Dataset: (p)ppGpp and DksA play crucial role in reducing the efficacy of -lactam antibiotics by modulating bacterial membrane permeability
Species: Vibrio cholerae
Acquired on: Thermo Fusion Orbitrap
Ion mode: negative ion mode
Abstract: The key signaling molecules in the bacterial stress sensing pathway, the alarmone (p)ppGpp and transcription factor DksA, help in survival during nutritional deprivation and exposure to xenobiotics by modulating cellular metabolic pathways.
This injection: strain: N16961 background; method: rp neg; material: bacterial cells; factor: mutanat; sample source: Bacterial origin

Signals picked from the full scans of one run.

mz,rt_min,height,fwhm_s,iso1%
182.9000,0.41,7.9e3,19,-
138.8600,0.41,7.3e3,21,-
323.8726,0.41,5.7e3,16,-
453.8211,0.41,5.2e3,14,-
100.0038,0.41,5.1e3,18,-
340.8597,0.41,4.6e3,18,-
246.8644,0.41,3.9e3,12,-
108.9355,0.41,3.8e3,14,-
678.0961,0.41,3.4e3,11,-
156.8947,0.41,3.4e3,11,-
159.8937,0.41,3.2e3,12,-
257.9549,0.41,3.0e3,14,-
245.8949,0.44,3.3e4,12,-
309.8565,0.44,2.0e4,12,-
182.9193,0.44,1.5e4,16,-
216.8803,0.44,1.2e4,11,-
240.9024,0.44,1.1e4,14,-
161.8850,0.44,9.9e3,16,-
353.8961,0.44,8.3e3,12,-
311.8521,0.44,7.9e3,14,-
303.8962,0.44,6.9e3,23,-
101.9408,0.44,6.6e3,16,-
88.9879,0.44,6.1e3,23,-
90.9334,0.44,6.0e3,16,-
147.9628,0.44,5.4e3,25,-
274.8590,0.44,5.1e3,12,-
230.7664,0.44,5.0e3,14,-
152.9253,0.44,4.9e3,16,-
160.8926,0.44,4.4e3,21,-
218.8538,0.44,4.4e3,11,-
300.9191,0.44,4.1e3,19,-
190.8884,0.44,3.8e3,9,-
337.9165,0.44,3.5e3,23,-
193.9267,0.44,3.4e3,19,-
148.9187,0.46,3.5e4,23,-
209.9191,0.46,2.8e4,18,-
348.8593,0.46,2.0e4,16,-
205.9359,0.46,1.8e4,12,-
221.9469,0.46,1.7e4,12,-
335.8912,0.46,1.5e4,12,-
90.9931,0.46,1.4e4,18,-
224.9215,0.46,1.3e4,14,-
261.8512,0.46,1.3e4,9,-
257.8567,0.46,1.2e4,9,-
320.8645,0.46,1.0e4,14,-
307.8906,0.46,1.0e4,12,-
256.8934,0.46,9.0e3,11,-
143.9353,0.46,8.6e3,16,-
375.8780,0.46,7.8e3,11,-
377.8440,0.46,7.6e3,11,-
197.8080,0.46,6.6e3,7,-
150.9162,0.46,6.5e3,25,-
241.8827,0.46,6.3e3,12,-
208.9316,0.46,6.0e3,11,-
304.8696,0.46,5.7e3,14,-
295.9054,0.46,5.4e3,9,-
121.9439,0.46,5.2e3,27,-
184.8954,0.46,4.0e3,9,-
289.8857,0.46,4.0e3,12,-
229.8743,0.49,3.1e4,11,-
114.9339,0.49,2.9e4,12,-
197.9024,0.49,2.8e4,9,-
257.9138,0.49,2.6e4,14,-
135.9019,0.49,2.3e4,11,-
227.8945,0.49,2.1e4,11,-
99.9256,0.49,1.7e4,12,-
163.9413,0.49,1.7e4,14,-
118.9267,0.49,1.6e4,14,-
242.8876,0.49,1.1e4,12,-
255.8222,0.49,1.1e4,11,-
236.9266,0.49,9.8e3,14,-
323.9004,0.49,9.4e3,12,-
162.8933,0.49,6.0e3,12,-
213.8831,0.49,5.9e3,27,-
130.9440,0.49,5.4e3,18,-
193.0353,0.49,4.3e3,27,-
320.9037,0.49,4.1e3,9,-
154.9235,0.49,4.0e3,12,-
144.9233,0.52,3.4e4,11,-
100.9334,0.52,3.3e4,7,-
129.9362,0.52,2.8e4,7,-
146.9612,0.52,2.4e4,11,-
343.8937,0.52,2.1e4,5,-
132.9233,0.52,1.6e4,7,-
114.9887,0.52,1.5e4,5,-
178.9490,0.52,1.0e4,7,-
116.9207,0.52,8.3e3,9,-
201.9061,0.52,5.3e3,11,-
328.9038,0.55,3.5e4,5,-
367.9067,0.55,2.9e4,7,-
365.8863,0.55,2.8e4,7,-
184.9160,0.55,2.8e4,5,-
173.0067,0.55,1.7e4,7,-
433.8731,0.55,1.1e4,7,-
164.9474,0.55,9.0e3,7,-
167.8366,0.70,1.8e4,18,-
98.9737,0.70,1.6e4,9,-
166.8331,0.70,7.9e3,23,-
358.0546,0.73,3.1e4,5,-
126.9049,0.73,2.1e4,7,-
156.8955,0.73,7.5e3,11,-
331.0550,0.76,3.5e4,7,-
162.8421,0.76,3.1e4,9,-
196.8949,0.76,2.0e4,9,-
154.8984,0.76,1.4e4,9,-
166.8349,0.76,1.4e4,11,-
211.8742,0.76,1.3e4,14,-
222.8423,0.76,9.2e3,14,-
166.8366,0.76,9.2e3,7,-
188.8660,0.76,8.7e3,11,-
402.0111,0.76,7.5e3,11,-
272.0002,0.79,3.4e4,9,-
161.0455,0.79,2.6e4,9,-
497.0449,0.79,2.1e4,9,-
195.0512,0.79,2.0e4,7,-
184.9857,0.79,1.8e4,18,-
257.0070,0.79,7.3e3,25,-
213.8725,0.79,4.6e3,27,-
421.0058,0.82,3.5e4,5,-
201.0881,0.82,3.4e4,5,-
587.0914,0.82,3.2e4,7,-
283.0785,0.82,3.0e4,5,-
274.1047,0.82,2.7e4,9,-
665.2152,0.82,2.7e4,5,-
619.0895,0.82,2.6e4,7,-
149.0455,0.82,2.3e4,9,-
465.9737,0.82,2.2e4,9,-
127.8701,0.82,2.0e4,28,-
334.1259,0.82,1.8e4,5,-
588.0756,0.82,1.6e4,9,-
203.8444,0.82,1.6e4,19,-
166.9751,0.82,1.6e4,12,-
827.2684,0.82,1.4e4,11,-
231.8634,0.82,1.4e4,11,-
196.9439,0.82,1.3e4,14,-
261.0730,0.82,1.2e4,5,-
165.8439,0.82,1.1e4,21,-
199.0013,0.82,1.1e4,14,-
211.8309,0.82,9.8e3,16,-
128.8813,0.82,8.8e3,7,-
873.2735,0.82,8.0e3,18,-
203.0865,0.82,7.5e3,12,-
385.0404,0.82,7.2e3,7,-
159.8600,0.82,6.3e3,16,-
380.9874,0.85,3.5e4,7,-
115.9205,0.85,3.5e4,23,-
227.8944,0.85,3.4e4,65,-
604.0704,0.85,3.2e4,11,19
135.9018,0.85,2.9e4,85,-
482.1872,0.85,2.3e4,11,-
580.0468,0.85,2.3e4,11,-
390.0323,0.85,1.7e4,9,-
658.9860,0.85,1.6e4,7,-
687.1078,0.85,1.6e4,7,-
124.8945,0.85,1.5e4,21,-
130.9440,0.85,1.4e4,27,-
226.8241,0.85,1.3e4,18,-
168.9489,0.85,1.0e4,18,-
366.0710,0.85,9.7e3,18,-
629.0604,0.85,9.6e3,11,-
277.7702,0.85,9.4e3,12,-
90.9944,0.85,8.3e3,44,-
91.0133,0.85,8.2e3,25,-
279.7673,0.85,7.3e3,14,-
172.8712,0.85,6.8e3,19,-
456.0665,0.88,3.1e4,5,-
104.9537,0.88,2.7e4,25,-
261.8734,0.88,2.6e4,11,-
297.8500,0.88,2.1e4,9,-
177.8447,0.88,2.0e4,18,-
122.8940,0.88,1.7e4,21,-
311.0135,0.88,1.6e4,11,-
170.8708,0.88,1.6e4,25,-
479.0323,0.88,1.5e4,11,-
399.0465,0.88,1.4e4,23,-
187.8736,0.88,1.3e4,32,-
179.8419,0.88,1.3e4,18,-
172.8678,0.88,1.2e4,14,-
587.0301,0.88,8.9e3,19,-
380.0154,0.88,8.2e3,32,-
363.0336,0.88,7.0e3,7,-
128.8779,0.88,4.8e3,18,-
252.9733,0.91,3.5e4,11,-
222.8299,0.91,3.3e4,21,-
212.9549,0.91,3.2e4,11,-
222.9102,0.91,2.7e4,11,-
224.9107,0.91,2.0e4,11,-
256.8220,0.91,1.6e4,18,-
230.9912,0.91,1.5e4,11,-
255.8839,0.91,1.5e4,9,-
368.9996,0.91,9.8e3,44,-
182.8967,0.91,8.5e3,35,-
276.9886,0.91,7.4e3,23,-
181.9472,0.91,6.8e3,41,-
289.8903,0.91,6.0e3,14,-
297.8273,0.91,5.8e3,27,-
402.9951,0.91,5.5e3,46,-
138.8900,0.91,5.1e3,18,-
138.8914,0.91,5.1e3,18,-
211.9180,0.91,4.1e3,23,-
